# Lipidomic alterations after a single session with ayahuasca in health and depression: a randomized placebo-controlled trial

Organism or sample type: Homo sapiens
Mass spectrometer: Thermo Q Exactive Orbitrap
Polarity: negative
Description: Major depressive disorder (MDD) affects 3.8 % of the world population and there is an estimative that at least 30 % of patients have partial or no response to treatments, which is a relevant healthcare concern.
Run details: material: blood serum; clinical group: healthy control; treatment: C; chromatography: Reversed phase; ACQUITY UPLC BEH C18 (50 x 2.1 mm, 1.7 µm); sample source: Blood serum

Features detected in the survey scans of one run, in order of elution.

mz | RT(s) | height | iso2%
216.9890 | 436 | 1.0e5 | -
566.3460 | 436 | 8.2e4 | -
442.8665 | 437 | 9.6e4 | -
356.9767 | 437 | 9.2e4 | -
336.8938 | 437 | 9.2e4 | -
178.9631 | 438 | 1.0e5 | -
315.9273 | 439 | 2.4e5 | -
467.2863 | 439 | 1.4e5 | -
234.9287 | 439 | 8.9e4 | -
301.0777 | 440 | 8.8e4 | -
141.0117 | 442 | 2.6e5 | -
149.0094 | 442 | 9.0e4 | -
406.9356 | 442 | 8.1e4 | -
203.0297 | 443 | 1.3e5 | -
216.9160 | 444 | 9.9e4 | -
270.2522 | 445 | 8.2e4 | -
141.0117 | 445 | 2.5e5 | -
141.0614 | 445 | 1.3e5 | -
131.0614 | 445 | 8.3e4 | -
471.2814 | 446 | 3.3e5 | -
431.0292 | 446 | 1.3e5 | -
187.1340 | 446 | 1.2e5 | -
856.5698 | 446 | 9.7e4 | -
142.0121 | 446 | 9.6e4 | -
169.0170 | 446 | 9.5e4 | -
513.3025 | 447 | 3.2e5 | -
417.5538 | 447 | 2.5e5 | -
641.5723 | 447 | 2.5e5 | -
510.3288 | 447 | 2.2e5 | -
381.0324 | 447 | 2.0e5 | -
616.3258 | 447 | 2.0e5 | -
531.2847 | 447 | 1.7e5 | -
445.2669 | 447 | 1.5e5 | -
389.1823 | 447 | 1.3e5 | -
382.0294 | 447 | 1.3e5 | -
523.3311 | 447 | 1.2e5 | -
276.9431 | 447 | 1.0e5 | -
345.1554 | 447 | 1.0e5 | -
452.0728 | 447 | 9.0e4 | -
298.1567 | 447 | 8.5e4 | -
